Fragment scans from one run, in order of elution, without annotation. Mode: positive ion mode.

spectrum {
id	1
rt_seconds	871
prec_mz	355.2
m/e	Height %
267.0	100
284.8	94
285.8	23
268.0	22
339.0	7
268.9	6
337.1	3
340.1	3
}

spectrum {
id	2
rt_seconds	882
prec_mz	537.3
m/e	Height %
518.9	100
519.9	36
281.1	19
502.9	17
298.8	10
504.0	9
521.0	6
282.1	5
505.1	3
299.8	3
}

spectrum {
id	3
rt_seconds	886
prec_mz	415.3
m/e	Height %
326.9	100
344.7	67
397.2	58
302.2	41
396.2	25
328.0	21
301.2	19
345.8	19
227.2	18
369.0	10
297.3	10
398.3	8
303.2	7
399.1	4
371.1	4
189.1	4
370.1	4
309.2	3
}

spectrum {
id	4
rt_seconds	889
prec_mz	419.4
m/e	Height %
274.7	100
401.2	69
149.0	48
400.3	33
402.1	29
330.0	18
293.1	18
347.9	13
383.2	12
350.9	7
391.0	5
346.7	4
373.1	4
331.0	4
328.1	2
381.6	2
}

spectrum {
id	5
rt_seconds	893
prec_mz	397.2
m/e	Height %
379.1	100
380.2	34
378.2	31
329.2	23
227.2	15
245.1	15
309.3	10
361.2	9
353.2	9
354.2	7
352.4	7
171.0	6
325.2	5
307.1	5
241.0	4
387.6	4
351.1	4
301.3	3
}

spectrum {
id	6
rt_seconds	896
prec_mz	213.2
m/e	Height %
157.0	100
195.0	91
184.9	80
194.1	28
166.9	26
196.1	23
139.0	20
158.0	15
177.1	15
82.9	14
170.0	11
186.0	8
197.0	8
143.0	6
171.0	5
110.9	4
153.0	4
96.9	3
}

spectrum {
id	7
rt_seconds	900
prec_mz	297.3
m/e	Height %
281.1	100
279.1	52
278.1	17
280.1	16
226.0	14
227.0	13
225.0	12
209.0	9
208.1	6
186.2	5
158.1	5
282.2	4
261.2	4
269.0	3
252.1	3
251.2	2
206.9	2
210.1	2
}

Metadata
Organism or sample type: Penicillium commune
Acquired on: LTQ FT
Preparation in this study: Microbial colonies sampled directly with a Prosolia flow-probe liquid microjunction surface sampling; MS1 acquisition on LTQ FT.
Run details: method: flow-probe liquid microjunction sampling, LTQ FT, MS1; material: microbial culture
Title: 40 Microbial Strains Worldwide Real-Time Metabolomics Using Flow-Probe Raw Thermo Files
